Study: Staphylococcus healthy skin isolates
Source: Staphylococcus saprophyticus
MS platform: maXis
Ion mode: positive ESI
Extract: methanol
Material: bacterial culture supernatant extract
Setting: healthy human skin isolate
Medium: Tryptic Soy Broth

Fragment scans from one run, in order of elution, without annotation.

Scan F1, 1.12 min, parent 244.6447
84.079 98
86.089 47
100.075 46
104.046 82
105.049 48
110.074 28
115.081 30
118.077 39
125.042 35
125.070 38
129.105 52
130.051 28
130.082 59
146.057 51
147.054 39
147.076 70
147.095 43
156.138 29
158.091 39
158.112 27
167.049 30
167.079 26
169.115 38
172.033 42
173.137 29
175.098 36
181.075 29
189.075 34
200.147 30
210.118 39
216.136 29
217.130 100
226.157 43
242.149 32
243.105 38
243.127 27

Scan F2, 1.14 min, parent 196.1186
101.095 12
101.110 8
103.058 11
120.032 12
120.054 7
120.080 100
121.078 15
123.093 11
130.092 9
136.065 9
147.116 32
152.114 10
162.097 12
169.118 18
169.133 17
170.085 12
170.127 7
173.084 9
177.078 12
178.094 16

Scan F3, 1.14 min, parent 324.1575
86.095 8
96.043 10
120.054 8
120.080 16
130.082 8
139.054 11
145.098 8
166.061 20
167.090 9
177.107 10
183.148 16
190.124 9
205.092 8
210.089 9
219.132 18
219.154 13
229.155 42
230.160 8
231.049 9
234.094 9
235.116 10
240.137 11
244.133 9
245.139 8
247.136 9
249.127 8
254.125 8
255.103 10
256.149 9
269.124 12
272.133 100
273.130 10
277.110 8
301.157 26
322.145 9
322.187 14

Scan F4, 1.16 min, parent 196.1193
98.057 13
103.054 13
120.042 16
120.056 16
120.083 100
121.093 8
129.104 22
130.086 12
131.088 12
151.097 11
174.000 3
178.157 9
179.068 10
183.114 7

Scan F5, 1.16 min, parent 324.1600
110.069 9
120.085 14
129.100 11
162.081 10
165.044 10
166.047 14
175.115 12
177.109 13
182.035 9
183.124 16
183.148 36
187.061 9
195.092 9
200.140 13
201.126 15
213.088 19
213.226 10
219.140 9
229.117 13
229.153 31
235.057 8
235.087 11
236.111 9
244.144 13
247.153 11
261.170 16
268.098 12
272.138 100
272.173 13
273.136 13
277.141 9
292.158 15
301.159 22
305.151 19
306.141 19
318.101 10

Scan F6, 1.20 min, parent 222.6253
84.018 7
84.044 16
86.083 6
87.059 5
88.042 13
102.049 5
115.066 5
115.085 24
120.082 8
129.098 5
130.049 100
131.051 5
133.027 6
133.062 5
147.078 6
148.061 5
159.976 6
166.122 6
173.109 18
173.128 37
175.085 10
184.067 4
185.163 16
199.106 4
201.124 32
202.126 4
205.067 7
205.125 5
207.155 7
209.123 6
213.080 9
213.161 12
221.112 5

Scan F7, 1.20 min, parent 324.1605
86.095 10
110.068 7
120.062 7
120.083 9
127.046 8
136.086 7
149.050 7
183.130 12
184.139 7
185.089 6
190.114 7
192.065 10
199.068 7
201.109 6
207.114 10
209.087 12
209.122 8
213.084 9
219.150 7
229.154 32
230.160 8
237.120 10
240.094 7
244.163 6
247.134 6
247.894 9
271.145 15
272.134 100
273.131 15
273.171 6
278.106 6
301.151 14
307.129 6
312.188 12
322.169 11
324.162 9

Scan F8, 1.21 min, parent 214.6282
84.027 8
84.043 15
129.098 14
130.051 100
132.076 5
135.090 11
141.078 10
147.088 19
157.135 22
166.120 14
167.117 8
168.100 11
169.130 17
170.141 17
181.093 12
185.105 11
185.163 10
186.128 11
191.131 16
195.105 22
197.125 33
198.173 11
199.115 16
207.127 14
213.082 16
213.128 43

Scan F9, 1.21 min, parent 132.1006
86.099 22
132.100 100

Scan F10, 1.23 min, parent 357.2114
110.073 8
116.070 11
129.098 10
133.059 9
142.118 20
155.079 8
160.073 10
167.089 9
169.134 14
181.059 8
183.070 11
183.149 9
185.161 8
187.105 10
197.119 8
209.084 10
213.111 9
214.173 8
224.077 9
225.115 8
226.128 10
227.102 11
227.173 18
241.152 19
242.149 100
243.148 23
244.168 8
245.141 9
246.182 9
253.128 12
260.159 13
268.161 14
269.172 10
314.129 9
331.147 9
357.211 59

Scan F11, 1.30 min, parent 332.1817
86.096 30
116.067 17
120.063 27
121.065 10
129.099 16
132.101 19
171.141 10
183.113 16
185.132 11
185.163 16
187.106 23
187.141 55
188.129 13
199.113 11
199.179 44
200.168 13
201.083 48
203.136 19
211.143 13
213.152 10
215.107 50
215.141 61
217.114 58
219.135 18
220.095 10
227.171 100
228.174 18
233.108 16
233.147 11
243.128 10
312.157 19
313.142 12
314.209 18
316.191 13
330.206 55
332.180 71

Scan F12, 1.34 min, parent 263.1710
84.081 3
86.096 10
102.050 2
111.106 3
129.102 11
130.085 3
130.102 2
132.104 4
144.119 2
147.112 12
156.070 3
157.133 100
158.136 14
159.091 3
161.097 2
169.132 3
170.111 3
171.111 4
185.092 3
185.127 36
186.131 11
187.102 11
188.069 13
195.083 4
195.103 7
199.164 2
213.101 2
217.149 3
226.152 17
227.134 3
230.147 7
244.162 56
245.083 12
245.162 7
246.091 2
253.158 3

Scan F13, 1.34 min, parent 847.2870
116.068 7
187.104 11
229.112 9
241.087 7
242.078 7
244.124 37
258.110 11
259.106 17
276.117 12
282.099 18
302.131 9
310.103 27
328.114 13
329.146 7
345.156 13
428.190 8
428.253 16
429.177 8
429.249 13
438.160 7
439.143 8
443.140 10
444.243 9
446.205 13
457.154 8
474.184 27
582.322 15
583.328 7
588.289 10
603.238 18
675.976 9
701.219 8
749.312 24
807.939 11
808.008 39
847.278 100

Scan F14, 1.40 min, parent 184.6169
83.066 17
86.098 30
94.048 16
96.062 6
110.072 100
116.074 16
138.067 23
148.089 11
156.079 12
157.036 11
157.125 10
164.112 12
165.905 13
166.056 9
167.040 10
167.117 12
176.108 9
178.132 23

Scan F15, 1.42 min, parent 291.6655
84.047 24
86.094 34
95.058 25
98.061 24
118.083 23
120.062 32
125.072 21
129.065 43
129.103 80
136.084 26
137.102 24
147.114 21
156.075 22
157.135 37
158.055 35
166.085 31
169.132 25
174.076 22
180.068 23
185.104 21
190.100 30
190.121 100
204.151 21
205.101 39
215.130 36
219.161 25
221.180 37
240.090 33
240.130 56
247.150 50
254.147 25
262.079 24
271.089 27
272.076 23
273.133 28
275.152 28

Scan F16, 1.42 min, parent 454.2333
110.072 5
115.086 2
118.078 4
130.045 2
147.074 9
155.089 3
169.095 3
183.116 7
183.142 3
185.160 3
186.086 2
187.110 3
211.106 16
212.110 2
215.139 4
225.162 3
227.102 15
228.132 10
229.116 23
229.148 6
244.128 100
245.131 14
249.099 3
251.097 4
266.123 11
267.129 4
288.109 8
305.137 5
323.139 5
324.147 4
340.177 7
340.682 4
408.237 7
436.228 28
437.225 9
452.238 3

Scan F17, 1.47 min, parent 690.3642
173.132 6
187.108 6
201.126 9
215.137 12
226.116 5
244.096 8
244.127 89
245.115 12
246.134 6
262.137 13
323.118 5
330.161 8
335.147 6
342.143 5
377.161 21
378.157 6
414.238 6
427.165 7
428.253 9
429.230 7
429.255 6
430.230 7
431.168 5
433.196 5
444.246 21
445.243 5
461.239 5
476.230 7
477.234 7
545.288 6
577.287 7
679.355 9
680.363 5
688.279 6
688.324 8
690.362 100

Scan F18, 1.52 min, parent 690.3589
173.126 8
187.141 7
201.122 14
203.100 12
215.134 12
231.093 5
240.094 5
244.089 7
244.128 58
245.075 8
245.119 9
250.086 5
262.106 8
262.138 25
278.119 5
296.197 11
313.150 7
316.153 8
332.127 5
332.174 5
334.139 5
344.139 5
346.125 5
377.103 5
377.160 20
402.234 9
428.239 9
429.246 13
442.269 5
444.238 12
445.192 5
445.250 5
577.292 5
672.329 6
679.346 7
690.360 100

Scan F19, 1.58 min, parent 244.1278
85.048 2
87.076 3
98.060 4
115.094 3
132.100 2
147.076 16
147.115 4
153.133 3
167.081 2
181.091 2
181.134 3
184.053 2
185.103 5
195.113 5
197.123 9
198.111 3
198.135 11
199.143 4
203.118 3
209.056 3
215.136 12
217.058 2
219.160 2
225.115 8
225.183 4
226.122 15
227.100 6
227.132 5
227.164 3
239.154 5
240.212 3
242.118 3
244.127 100

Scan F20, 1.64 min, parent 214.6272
84.044 37
85.050 16
86.006 15
86.099 20
88.036 15
115.087 16
126.122 12
129.099 12
130.050 100
130.086 11
130.112 19
130.830 4
132.046 6
138.126 19
147.077 9
147.117 13
158.140 12
168.103 17
169.134 15
170.120 18
171.067 10
171.111 31
173.118 16
181.087 22
184.071 3
185.102 16
187.108 8
189.120 14
199.111 10
208.150 19
209.128 16
213.091 6

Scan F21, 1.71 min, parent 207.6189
84.028 7
101.075 12
115.086 10
130.021 5
130.049 100
143.118 30
146.050 5
147.075 4
148.057 5
156.072 13
166.133 3
170.072 7
171.106 7
172.103 10
175.107 5
179.112 8
187.064 7
189.067 14
190.073 3
193.116 7
195.084 7
199.105 11
199.143 8
203.125 6

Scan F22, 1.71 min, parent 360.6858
86.098 14
110.072 76
116.069 100
117.068 8
129.101 45
138.065 8
143.113 8
156.077 15
159.090 9
176.120 22
183.106 8
199.179 21
223.146 8
225.162 8
226.118 23
227.171 14
229.121 11
235.102 8
242.144 15
244.095 9
244.122 28
246.135 10
247.131 12
249.107 9
251.150 10
253.132 17
270.162 10
272.146 8
306.152 9
313.144 14
337.155 10
342.145 8
355.157 10
358.201 8
359.156 22
360.685 83

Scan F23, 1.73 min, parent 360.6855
110.070 88
114.088 11
116.068 100
117.074 15
129.103 48
130.103 14
148.068 15
156.076 21
159.110 9
166.066 10
175.107 9
176.117 35
183.113 10
183.146 10
184.098 13
187.075 15
199.108 21
199.181 16
201.123 11
205.119 10
224.176 11
226.119 17
227.181 24
229.117 16
233.144 14
235.119 19
242.154 11
243.144 10
244.126 19
251.143 13
253.131 30
269.163 12
342.206 12
358.193 14
359.136 8
360.688 79

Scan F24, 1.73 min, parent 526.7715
110.069 31
147.078 15
178.132 23
185.060 14
195.068 12
203.099 100
213.123 12
215.136 17
221.126 14
223.152 78
239.147 13
240.130 47
242.154 17
244.125 58
244.163 64
245.126 14
251.149 54
255.136 13
261.115 17
286.173 31
287.175 14
288.198 12
295.136 14
312.155 16
327.163 20
328.166 13
341.217 83
342.218 19
361.200 15
366.224 12
414.238 32
415.237 13
510.264 12
524.207 23
525.263 18
526.769 74

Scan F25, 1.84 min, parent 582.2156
110.074 7
167.057 7
167.079 43
168.085 12
187.102 11
195.076 45
196.076 8
199.108 12
209.096 7
210.126 10
215.135 8
217.118 8
227.100 12
228.077 8
235.106 7
244.128 63
245.120 12
247.133 10
306.139 12
307.148 7
324.119 31
339.162 9
344.178 21
345.187 14
367.151 11
441.190 15
444.244 20
445.246 7
484.236 73
485.239 18
486.248 15
567.260 8
579.256 12
579.300 16
580.261 16
582.214 100

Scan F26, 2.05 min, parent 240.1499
86.096 73
110.070 56
112.025 11
116.046 11
136.071 10
147.099 12
163.120 14
166.059 100
167.065 29
178.131 22
179.115 11
195.087 11
195.114 10
197.125 10
199.171 9
207.157 13
208.073 9
217.140 12
221.080 13
223.152 46
224.152 20
225.165 10
229.158 14
234.058 10
234.123 72
235.114 49
236.115 14

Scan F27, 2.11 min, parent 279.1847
84.079 2
116.070 100
117.073 5
129.101 14
185.161 3
195.110 3
197.162 3
210.155 4
212.135 4
213.157 4
230.149 19
256.164 5
263.173 3
270.181 3
279.181 3

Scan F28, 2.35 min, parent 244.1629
96.938 5
120.076 6
124.073 8
132.103 63
133.080 7
169.129 5
170.103 9
197.127 100
198.101 6
198.133 12
215.126 4
216.122 3
216.154 7
225.071 5
225.098 4
225.123 16

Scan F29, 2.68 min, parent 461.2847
86.094 5
110.072 6
126.061 3
138.066 3
157.097 10
169.133 5
183.149 9
185.159 3
197.126 11
199.144 3
205.099 8
206.125 2
211.146 5
215.140 2
217.135 3
223.151 9
229.153 100
230.115 4
230.156 16
233.098 2
244.131 2
245.123 3
247.107 3
251.148 15
252.154 5
263.136 16
264.141 7
284.125 2
287.148 3
312.144 3
358.207 3
360.188 18
361.191 2
433.286 2
459.257 41
461.283 23

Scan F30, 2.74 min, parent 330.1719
102.054 7
103.058 5
116.066 5
120.081 9
133.058 2
141.099 3
143.116 14
148.060 14
169.093 8
171.111 18
185.167 4
195.110 4
197.121 3
199.106 3
213.120 3
213.156 4
217.135 19
218.133 4
227.100 10
245.112 100
246.117 11
268.164 26
269.175 4
273.163 2
316.165 4
328.231 4

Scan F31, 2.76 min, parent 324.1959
86.097 2
110.064 3
116.070 100
117.073 4
118.085 2
120.082 4
166.061 4
181.104 3
183.150 2
185.160 8
192.076 11
197.128 3
199.148 3
209.100 26
210.112 4
213.158 4
227.094 4
236.161 2
244.123 13
251.148 4
261.125 3
277.168 2
279.144 5
304.176 3
315.184 2
322.186 36
324.191 3

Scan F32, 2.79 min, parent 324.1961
84.044 5
106.047 16
116.069 100
120.078 15
121.086 4
129.093 5
147.055 5
165.067 6
166.077 4
167.114 5
171.147 7
180.113 12
181.104 12
185.163 15
187.139 4
195.113 7
197.096 5
199.141 6
206.167 5
209.101 31
210.107 8
211.105 5
213.165 4
226.114 5
229.160 4
233.134 6
244.126 15
251.145 5
261.138 5
275.148 5
280.146 4
307.102 4
308.154 5
321.193 6
322.148 5
322.182 41

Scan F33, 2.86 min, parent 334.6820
86.097 6
110.072 6
112.971 3
116.065 10
132.100 3
141.100 11
156.100 7
167.060 3
167.079 9
174.125 5
183.110 3
183.147 6
184.104 11
187.142 4
190.123 4
195.065 3
197.101 4
199.174 4
201.123 100
202.120 7
212.100 43
213.103 3
227.096 4
229.120 11
229.154 51
230.107 3
230.158 7
233.166 3
235.148 3
239.136 5
272.111 3
308.198 3
309.138 4
310.138 3
326.168 4
330.193 3

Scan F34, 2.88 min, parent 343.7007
116.070 19
120.080 5
133.057 4
169.107 12
174.096 3
183.148 7
186.130 2
197.098 5
213.117 4
213.163 2
214.130 19
215.130 6
225.092 4
227.139 2
227.174 2
229.059 2
229.152 100
230.101 4
230.150 12
231.155 4
233.136 3
243.132 4
253.092 6
274.161 3
278.150 3
310.194 3
311.181 5
312.183 2
328.217 2
341.183 2

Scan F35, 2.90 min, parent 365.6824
84.080 3
101.107 5
104.050 2
116.068 4
120.078 3
129.102 7
130.083 7
147.113 9
167.080 75
168.082 11
195.073 3
215.082 17
217.103 3
217.133 28
218.135 3
219.152 4
226.152 11
229.154 10
238.129 3
243.078 13
244.117 6
244.164 100
245.128 18
245.159 8
247.141 4
340.130 11

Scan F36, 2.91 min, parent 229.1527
86.077 8
109.066 6
140.104 9
181.097 6
183.153 4
188.088 7
196.075 11
229.150 100

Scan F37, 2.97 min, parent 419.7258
116.069 12
148.060 2
183.145 8
211.144 3
212.106 3
213.087 10
217.134 6
218.130 3
229.121 2
229.152 3
230.051 2
230.111 100
231.115 11
232.116 2
240.162 3
245.128 13
246.131 3
252.128 5
337.221 10
338.223 2
365.217 11
366.222 3
399.195 5

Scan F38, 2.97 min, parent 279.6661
86.082 3
86.097 3
103.056 4
112.078 3
120.050 3
120.081 100
121.082 10
126.051 4
143.153 3
166.065 17
166.085 62
167.087 14
169.132 9
171.148 99
172.153 10
181.132 4
182.123 7
183.122 4
197.124 16
199.145 49
200.134 3
205.104 3
208.089 3
211.051 3
213.112 3
214.117 3
217.156 3
239.181 4
263.136 21
264.144 7
266.184 4

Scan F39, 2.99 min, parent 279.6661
86.090 11
104.048 7
120.080 93
120.104 4
121.081 16
132.100 5
142.100 5
150.024 5
166.083 67
167.087 13
167.111 24
168.119 5
169.140 13
171.106 6
171.148 100
172.142 9
177.110 5
178.121 6
180.100 6
182.117 20
183.136 13
195.115 4
197.130 34
199.116 8
199.142 40
200.142 11
203.081 4
207.125 4
213.114 6
216.149 4
234.159 7
252.208 5
263.135 51
264.130 4
268.196 4
269.186 5

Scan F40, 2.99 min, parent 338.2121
86.096 4
110.068 6
112.087 3
116.041 5
116.069 100
117.079 5
120.065 3
129.100 3
130.078 3
132.100 6
164.106 3
166.058 9
167.115 3
183.159 5
193.142 4
197.114 4
210.126 4
211.134 3
220.111 8
223.152 5
225.144 3
229.153 6
233.093 3
233.138 8
237.132 26
238.136 3
239.137 4
244.161 3
251.143 6
261.130 8
263.149 3
265.138 3
279.125 3
284.131 3
324.235 5
332.203 3
